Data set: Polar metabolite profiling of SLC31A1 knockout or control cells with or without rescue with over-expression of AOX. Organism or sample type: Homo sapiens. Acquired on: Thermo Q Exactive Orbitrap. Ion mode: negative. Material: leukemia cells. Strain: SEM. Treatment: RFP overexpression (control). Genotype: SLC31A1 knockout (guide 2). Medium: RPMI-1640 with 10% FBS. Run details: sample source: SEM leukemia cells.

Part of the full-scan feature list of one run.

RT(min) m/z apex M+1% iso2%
5.66 258.018 1.0e6 - -
5.66 395.914 7.5e5 - -
5.66 377.055 4.7e5 - -
5.67 141.020 1.4e6 - -
5.67 228.951 8.4e5 - -
5.67 257.938 5.7e5 - -
5.67 230.008 3.8e5 - -
5.69 415.011 6.1e5 - -
5.69 257.870 1.5e6 - -
5.69 201.002 6.7e5 - -
5.69 76.748 3.7e5 - -
5.72 152.985 1.0e6 - -
5.72 179.996 7.7e5 - -
5.74 338.958 7.4e5 - -
5.74 429.936 3.8e5 - -
5.74 229.999 2.7e5 - -
5.74 395.168 1.2e6 - -
5.74 258.088 1.0e6 - -
5.74 186.957 5.4e5 - -
5.74 138.968 4.7e5 - -
5.74 243.985 4.6e5 - -
5.74 173.026 2.6e5 - -
5.77 292.965 1.0e6 - -
5.77 257.866 5.7e5 - -
5.79 102.020 8.5e5 - -
5.79 822.915 7.9e5 - -
5.79 215.988 6.1e5 - -
5.79 83.014 6.0e5 - -
5.79 140.990 3.7e5 - -
5.79 274.000 3.4e5 - -
5.81 394.882 7.7e5 - -
5.81 458.909 4.1e5 - -
5.82 85.030 1.1e6 - -
5.82 167.988 5.0e5 - -
5.82 258.098 4.3e5 - -
5.82 257.938 4.1e5 - -
5.82 235.978 3.9e5 - -
5.82 353.976 3.4e5 - -
5.84 335.017 2.8e5 - -
5.84 106.996 1.0e6 - -
5.84 197.481 4.0e5 - -
5.87 759.975 6.9e5 - -
5.87 87.009 5.6e5 - -
5.87 154.015 5.3e5 - -
5.87 258.026 4.9e5 - -
5.87 156.996 4.0e5 - -
5.88 396.022 5.3e5 - -
5.89 286.920 3.8e5 - -
5.91 234.985 4.4e5 - -
5.91 760.972 3.9e5 - -
5.94 174.002 7.2e5 - -
5.96 152.985 9.1e5 - -
5.96 78.906 3.3e5 - -
5.98 229.962 2.8e5 - -
5.99 106.996 1.3e6 - -
5.99 94.996 8.2e5 - -
5.99 175.486 6.7e5 - -
5.99 197.481 5.2e5 - -
5.99 200.013 4.5e5 - -
6.01 258.977 1.3e6 - -
6.01 179.996 4.9e5 - -
6.03 399.961 3.5e5 - -
6.04 273.999 2.7e5 - -
6.06 152.985 9.3e5 - -
6.06 259.970 7.9e5 - -
6.08 306.957 7.9e5 - -
6.08 395.051 7.6e5 - -
6.08 618.958 3.1e5 - -
6.09 153.946 3.7e5 - -
6.11 306.967 1.3e6 - -
6.11 258.092 1.2e6 - -
6.11 394.748 9.8e5 - -
6.11 257.866 7.4e5 - -
6.11 205.974 6.5e5 - -
6.11 287.042 5.8e5 - -
6.14 154.996 9.9e5 - -
6.14 307.004 9.9e5 - -
6.14 189.992 4.5e5 - -
6.14 108.003 4.2e5 - -
6.14 98.994 2.9e5 - -
6.14 396.176 2.8e5 - -
6.16 87.997 1.3e6 - -
6.16 112.988 1.1e6 - -
6.16 395.995 9.3e5 - -
6.16 201.021 7.3e5 - -
6.16 353.975 5.2e5 - -
6.16 310.978 3.7e5 - -
6.18 394.881 8.8e5 - -
6.18 258.035 2.9e5 - -
6.19 257.875 1.1e6 - -
6.19 256.974 1.0e6 - -
6.19 154.058 4.8e5 - -
6.19 368.012 3.7e5 - -
6.19 307.129 3.6e5 - -
6.21 154.004 7.7e5 - -
6.21 71.014 5.3e5 - -
6.21 88.107 4.9e5 - -
6.23 258.004 1.1e6 - -
6.23 214.987 9.3e5 - -
6.23 198.002 7.4e5 - -
